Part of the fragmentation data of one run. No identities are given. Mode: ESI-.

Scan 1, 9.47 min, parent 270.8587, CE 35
[(87.9675,78%)  (96.9882,100%)  (132.9921,77%)  (197.9646,79%)]

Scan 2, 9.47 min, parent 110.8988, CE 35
[(60.8589,97%)  (63.7226,100%)  (64.6983,87%)  (70.7427,95%)  (82.6595,87%)  (95.0541,92%)  (98.9040,85%)]

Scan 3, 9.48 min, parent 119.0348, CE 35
[(59.0135,100%)]

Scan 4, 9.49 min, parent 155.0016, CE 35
[(59.0135,100%)  (76.9695,3%)]

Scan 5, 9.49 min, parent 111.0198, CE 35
[(55.2765,36%)  (58.2324,38%)  (64.8791,39%)  (67.8155,42%)  (75.1840,49%)  (76.3290,37%)  (79.2055,36%)  (80.3652,41%)  (105.6575,35%)  (111.0194,100%)]

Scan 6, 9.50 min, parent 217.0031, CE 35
[(59.0135,100%)  (87.0351,7%)  (174.9923,32%)  (182.1772,7%)]

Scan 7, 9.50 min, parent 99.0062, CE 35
[(50.1002,20%)  (53.2053,20%)  (59.0134,60%)  (59.3234,20%)  (60.2115,19%)  (60.9928,100%)  (70.6775,23%)  (73.9785,20%)  (82.4896,20%)  (97.3557,21%)]

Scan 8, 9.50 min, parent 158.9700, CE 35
[(59.0135,100%)  (60.0168,3%)  (60.9927,2%)  (61.0176,5%)]

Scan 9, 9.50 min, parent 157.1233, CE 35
[(59.0135,100%)]

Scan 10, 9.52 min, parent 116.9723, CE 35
[(51.0535,31%)  (59.0134,100%)  (60.0350,32%)  (72.9477,34%)  (73.0291,44%)  (99.9254,53%)  (109.9397,35%)]

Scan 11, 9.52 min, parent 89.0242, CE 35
[(51.9769,38%)  (89.0238,100%)]

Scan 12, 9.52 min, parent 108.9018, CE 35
[(55.8465,79%)  (59.1251,82%)  (60.1585,100%)  (61.7051,79%)  (71.1675,100%)  (72.0625,77%)  (74.2629,83%)  (97.9815,74%)  (101.3290,87%)  (104.4488,92%)]

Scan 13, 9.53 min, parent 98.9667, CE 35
[(52.5100,23%)  (56.0919,21%)  (57.4638,21%)  (59.0135,58%)  (60.9926,100%)  (61.8410,21%)  (73.8134,22%)  (90.5830,25%)  (90.7426,23%)  (93.3539,26%)]

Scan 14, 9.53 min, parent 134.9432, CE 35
[(59.0134,100%)  (72.7320,44%)  (77.6809,43%)  (84.5729,50%)]

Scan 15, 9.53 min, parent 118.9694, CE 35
[(59.0135,100%)]

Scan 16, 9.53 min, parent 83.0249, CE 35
[(52.6532,96%)  (52.8353,87%)  (53.6258,89%)  (55.4964,98%)  (58.5625,88%)  (69.5801,89%)  (83.0247,100%)]

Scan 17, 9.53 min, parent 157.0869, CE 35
[(59.0135,100%)]

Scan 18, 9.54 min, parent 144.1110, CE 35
[(55.0600,48%)  (61.9879,100%)  (68.0036,40%)  (121.8998,44%)  (135.8354,42%)]

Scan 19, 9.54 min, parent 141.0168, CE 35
[(59.0135,100%)]

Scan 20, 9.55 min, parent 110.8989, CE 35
[(51.5485,73%)  (55.7440,72%)  (59.5501,73%)  (79.6293,88%)  (85.3111,78%)  (91.7720,89%)  (95.6448,70%)  (102.4439,100%)  (105.9277,78%)]

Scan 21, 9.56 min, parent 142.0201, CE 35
[(59.0135,100%)  (60.0169,19%)  (73.0837,4%)  (77.0226,4%)  (77.9609,4%)]

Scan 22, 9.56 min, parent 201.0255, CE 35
[(50.0535,16%)  (55.9964,14%)  (59.0135,100%)]

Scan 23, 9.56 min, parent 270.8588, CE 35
[(59.0133,100%)  (74.9959,62%)  (139.8200,64%)  (187.9691,57%)  (244.2978,63%)]

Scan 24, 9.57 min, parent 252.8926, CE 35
[(78.0385,70%)  (149.9746,74%)  (149.9868,89%)  (150.0059,100%)]

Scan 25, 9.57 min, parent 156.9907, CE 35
[(59.0135,100%)]

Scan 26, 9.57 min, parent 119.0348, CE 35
[(59.0135,100%)]

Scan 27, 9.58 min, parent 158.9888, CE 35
[(59.0135,100%)  (60.0169,3%)  (60.9927,3%)  (61.0176,5%)]

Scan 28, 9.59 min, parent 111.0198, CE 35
[(54.1105,89%)  (62.3746,75%)  (65.2223,100%)  (67.4731,92%)  (84.4684,78%)  (90.0833,79%)  (99.0881,78%)  (101.2853,83%)  (111.0197,88%)]

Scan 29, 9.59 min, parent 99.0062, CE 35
[(50.5635,17%)  (50.6834,17%)  (55.1376,18%)  (57.7706,17%)  (59.0134,46%)  (60.9927,100%)  (69.6684,18%)  (71.8159,18%)  (77.3562,19%)  (80.5488,17%)]

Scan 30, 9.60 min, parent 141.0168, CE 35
[(59.0135,100%)]

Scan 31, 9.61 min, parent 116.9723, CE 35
[(59.0134,100%)  (73.0293,39%)  (75.0083,34%)  (97.9474,31%)]

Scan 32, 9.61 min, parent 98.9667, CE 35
[(59.0134,70%)  (60.9926,100%)  (75.9454,25%)]

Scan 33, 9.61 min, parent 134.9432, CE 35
[(59.0133,100%)  (94.0230,78%)  (99.9251,94%)  (113.9265,89%)]

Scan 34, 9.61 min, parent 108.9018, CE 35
[(50.1756,90%)  (53.9089,76%)  (55.6294,87%)  (59.2930,83%)  (63.5737,84%)  (66.8754,100%)  (77.2461,100%)  (77.4184,82%)]

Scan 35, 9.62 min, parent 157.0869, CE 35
[(59.0135,100%)]

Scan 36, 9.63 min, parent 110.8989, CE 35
[(53.2437,100%)  (62.4582,90%)  (73.2121,99%)  (77.5773,92%)  (94.7252,100%)  (103.2321,95%)]

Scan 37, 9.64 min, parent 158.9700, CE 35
[(59.0135,100%)  (60.0168,3%)  (61.0177,3%)]

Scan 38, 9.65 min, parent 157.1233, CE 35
[(59.0135,100%)]

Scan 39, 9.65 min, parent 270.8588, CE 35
[(59.0134,100%)  (81.1108,50%)  (92.1270,62%)  (96.9690,54%)  (118.1379,52%)  (130.0649,51%)  (131.1580,53%)  (133.1428,58%)]

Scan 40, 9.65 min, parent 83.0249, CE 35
[(83.0245,100%)]

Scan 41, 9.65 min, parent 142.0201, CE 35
[(59.0135,100%)  (60.0168,17%)  (83.9028,5%)  (92.8821,5%)  (107.0987,5%)  (127.8751,5%)  (130.0349,5%)]

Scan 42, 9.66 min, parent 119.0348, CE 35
[(59.0135,100%)]

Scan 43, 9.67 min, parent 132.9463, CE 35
[(51.2470,16%)  (59.0135,100%)  (71.0133,20%)  (72.3019,19%)  (72.6548,19%)  (77.1247,15%)  (84.7620,17%)  (103.2459,19%)  (115.0031,31%)  (124.2194,20%)]

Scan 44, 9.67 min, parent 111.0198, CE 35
[(51.5754,49%)  (53.7495,43%)  (54.7436,49%)  (55.1115,43%)  (64.0035,43%)  (111.0196,100%)]

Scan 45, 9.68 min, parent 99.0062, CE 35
[(51.4886,21%)  (51.4961,21%)  (59.0133,59%)  (60.1115,20%)  (60.9928,100%)  (84.5692,19%)]

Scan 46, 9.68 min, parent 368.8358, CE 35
[(54.0200,74%)  (59.0134,70%)  (132.9458,100%)  (149.9992,73%)  (256.1890,86%)  (297.6758,73%)  (329.7314,83%)  (352.1056,73%)]

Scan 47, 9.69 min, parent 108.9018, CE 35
[(60.4135,68%)  (66.1884,76%)  (76.3647,64%)  (77.9863,66%)  (84.7074,71%)  (94.8435,66%)  (99.5739,100%)  (105.9586,81%)]

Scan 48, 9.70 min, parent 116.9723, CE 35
[(51.4580,49%)  (54.2331,39%)  (54.8252,37%)  (59.0134,100%)  (73.0291,77%)  (75.0083,80%)  (81.4188,47%)  (81.4418,44%)  (98.5309,42%)]

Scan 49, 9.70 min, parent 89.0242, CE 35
[(50.5191,48%)  (51.5132,43%)  (53.5930,52%)  (71.0663,44%)  (74.2906,46%)  (82.3849,48%)  (85.5306,42%)  (89.0239,100%)]

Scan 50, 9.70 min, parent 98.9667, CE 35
[(56.7169,21%)  (59.0133,64%)  (60.9927,100%)  (64.6363,19%)  (65.4884,20%)  (68.4524,19%)  (68.6135,20%)  (73.2436,20%)  (74.8474,22%)  (82.1434,19%)]

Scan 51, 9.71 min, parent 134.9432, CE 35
[(59.0134,100%)  (99.9254,84%)]

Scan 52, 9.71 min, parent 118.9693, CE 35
[(59.0135,100%)]

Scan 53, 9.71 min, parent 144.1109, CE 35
[(50.0612,36%)  (61.9878,100%)  (78.0059,42%)  (81.8762,37%)]

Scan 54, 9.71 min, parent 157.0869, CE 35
[(59.0135,100%)]

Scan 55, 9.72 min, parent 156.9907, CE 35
[(59.0135,100%)]

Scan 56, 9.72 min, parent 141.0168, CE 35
[(59.0135,100%)]

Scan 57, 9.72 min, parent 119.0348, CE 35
[(59.0135,100%)]

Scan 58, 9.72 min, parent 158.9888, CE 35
[(59.0135,100%)  (60.0168,4%)  (60.9927,3%)  (61.0176,6%)]

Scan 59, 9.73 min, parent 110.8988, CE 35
[(84.9600,91%)  (89.0821,90%)  (95.9462,100%)]

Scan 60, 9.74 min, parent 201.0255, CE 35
[(52.1835,13%)  (53.8016,13%)  (59.0135,100%)  (86.6410,14%)  (110.2032,12%)  (112.8297,13%)  (115.6411,16%)  (128.1470,12%)  (145.2670,14%)  (174.6699,15%)]

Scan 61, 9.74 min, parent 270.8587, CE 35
[(59.0134,100%)  (114.0048,68%)  (153.1612,66%)  (154.1063,69%)  (228.9533,71%)]

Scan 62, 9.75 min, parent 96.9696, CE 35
[(51.0193,5%)  (52.1466,7%)  (52.2738,6%)  (56.8137,6%)  (57.7120,7%)  (57.8584,6%)  (60.9928,81%)  (78.9587,100%)]

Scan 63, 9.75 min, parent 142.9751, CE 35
[(59.0135,100%)  (60.0168,2%)  (61.0177,3%)  (80.9164,4%)]

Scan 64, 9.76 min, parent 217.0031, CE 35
[(59.0135,100%)  (93.0646,6%)  (147.1449,7%)  (174.9921,23%)]

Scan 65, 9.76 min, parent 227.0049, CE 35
[(59.0135,100%)  (91.0145,6%)  (148.9725,16%)  (166.9834,26%)]

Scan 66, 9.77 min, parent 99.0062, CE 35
[(56.9798,16%)  (59.0133,66%)  (60.9928,100%)  (80.9022,18%)]

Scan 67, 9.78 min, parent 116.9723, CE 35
[(53.0756,35%)  (59.0134,100%)  (73.0292,38%)  (75.0083,54%)  (99.9252,49%)]

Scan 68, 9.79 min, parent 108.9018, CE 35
[(51.7000,88%)  (53.3403,99%)  (54.2159,100%)  (60.5764,92%)  (89.0197,100%)]

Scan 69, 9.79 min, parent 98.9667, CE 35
[(59.0134,51%)  (60.9926,100%)  (63.2965,27%)  (63.4707,27%)  (73.6359,33%)  (78.6391,26%)  (78.7891,27%)  (86.5813,27%)  (88.2911,26%)  (95.8129,31%)]

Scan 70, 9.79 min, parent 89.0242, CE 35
[(63.0025,41%)  (74.3337,50%)  (89.0239,100%)]

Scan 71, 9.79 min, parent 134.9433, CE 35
[(59.0134,100%)  (85.0785,49%)  (88.8951,59%)  (129.0162,53%)]

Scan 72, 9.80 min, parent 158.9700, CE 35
[(59.0135,100%)  (60.0167,4%)  (61.0176,6%)]

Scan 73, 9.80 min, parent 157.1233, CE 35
[(59.0135,100%)]

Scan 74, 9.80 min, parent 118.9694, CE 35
[(59.0135,100%)]

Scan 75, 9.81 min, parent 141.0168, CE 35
[(59.0135,100%)]

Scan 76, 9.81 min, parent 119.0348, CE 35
[(59.0135,100%)]

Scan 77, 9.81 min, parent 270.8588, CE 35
[(59.0134,100%)  (89.9111,46%)  (108.0587,43%)  (183.8083,51%)]

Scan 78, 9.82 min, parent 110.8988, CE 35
[(57.2891,100%)  (58.6732,81%)  (58.8379,72%)  (60.8314,87%)  (67.5818,80%)  (69.6555,83%)  (74.9051,81%)  (78.1207,85%)  (82.3760,80%)  (108.4534,89%)]

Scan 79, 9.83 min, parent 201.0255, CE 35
[(50.5056,17%)  (53.8239,16%)  (55.5190,16%)  (59.0135,100%)  (66.5626,15%)  (70.0960,14%)  (72.1906,15%)  (91.7582,15%)  (93.0944,15%)  (164.4479,15%)]

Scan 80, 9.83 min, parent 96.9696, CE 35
[(60.9927,88%)  (72.9964,7%)  (78.9587,100%)  (90.0911,7%)]

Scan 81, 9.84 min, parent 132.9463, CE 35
[(50.7048,20%)  (57.2976,18%)  (59.0135,100%)  (62.9175,21%)  (66.7197,18%)  (71.0135,25%)  (78.7203,19%)  (83.5705,17%)  (89.6910,18%)  (104.1825,18%)]

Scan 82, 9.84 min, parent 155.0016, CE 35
[(59.0135,100%)]

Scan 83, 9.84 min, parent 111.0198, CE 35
[(58.8847,71%)  (61.8580,59%)  (64.7654,59%)  (74.7715,59%)  (76.7010,73%)  (80.1102,56%)  (95.4939,64%)  (104.1495,78%)  (111.0196,100%)]

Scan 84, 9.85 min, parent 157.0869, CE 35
[(59.0135,100%)]

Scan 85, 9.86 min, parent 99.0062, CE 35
[(58.0149,25%)  (59.0134,63%)  (60.9927,100%)  (70.1042,20%)]

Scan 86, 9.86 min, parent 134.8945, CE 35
[(55.0062,38%)  (59.0134,84%)  (66.9143,30%)  (99.9253,56%)  (106.9221,35%)  (123.9206,39%)  (131.8235,32%)  (134.8940,100%)]

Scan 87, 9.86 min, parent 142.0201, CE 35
[(51.4753,5%)  (58.3225,5%)  (59.0135,100%)  (60.0167,17%)  (69.9070,6%)  (95.2844,5%)  (106.1833,5%)  (111.2933,6%)]

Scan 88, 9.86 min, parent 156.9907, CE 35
[(59.0135,100%)]

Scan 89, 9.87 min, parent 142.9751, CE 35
[(59.0135,100%)  (66.0226,2%)  (80.9163,5%)  (113.8940,2%)  (128.0849,2%)]

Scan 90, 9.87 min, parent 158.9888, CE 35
[(59.0135,100%)  (60.0168,4%)  (61.0177,5%)]

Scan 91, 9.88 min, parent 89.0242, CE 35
[(57.5924,29%)  (78.8125,32%)  (89.0238,100%)]

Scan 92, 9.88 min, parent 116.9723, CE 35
[(59.0133,87%)  (73.0290,100%)  (99.9253,50%)  (108.0973,40%)  (108.9913,40%)  (111.8678,40%)  (112.9762,47%)]

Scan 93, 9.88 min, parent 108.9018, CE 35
[(53.8953,100%)  (60.0033,96%)  (67.0297,100%)  (105.0285,98%)]

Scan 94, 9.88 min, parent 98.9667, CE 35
[(51.0998,20%)  (52.7517,20%)  (54.5970,22%)  (57.2871,18%)  (57.2953,20%)  (59.0134,39%)  (60.9928,100%)  (74.5873,20%)  (92.4008,19%)]

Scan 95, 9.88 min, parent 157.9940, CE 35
[(59.0135,100%)  (60.0169,32%)]

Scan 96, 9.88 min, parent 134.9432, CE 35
[(59.0134,100%)  (59.0707,46%)  (99.9253,54%)  (131.8286,55%)]

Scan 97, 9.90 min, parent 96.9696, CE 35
[(60.9928,74%)  (69.3616,6%)  (75.4602,6%)  (77.4148,7%)  (78.9587,100%)  (79.1863,7%)  (93.6086,6%)  (96.9691,10%)]

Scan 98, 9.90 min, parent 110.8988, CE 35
[(50.2271,94%)  (63.9114,100%)  (79.6195,85%)  (93.2056,95%)  (94.4124,83%)]

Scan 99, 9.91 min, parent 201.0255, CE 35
[(59.0135,100%)  (88.0246,19%)  (180.8545,21%)  (195.7725,21%)]

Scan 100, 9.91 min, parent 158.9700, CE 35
[(59.0135,100%)  (60.0167,3%)  (60.9927,2%)  (61.0176,5%)]

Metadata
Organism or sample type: Vibrio cholerae
MS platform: Thermo Fusion Orbitrap
Sample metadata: strain: N16961 background; method: hilic neg; material: bacterial cells; sample source: Bacterial origin; factor: mutanat
Title: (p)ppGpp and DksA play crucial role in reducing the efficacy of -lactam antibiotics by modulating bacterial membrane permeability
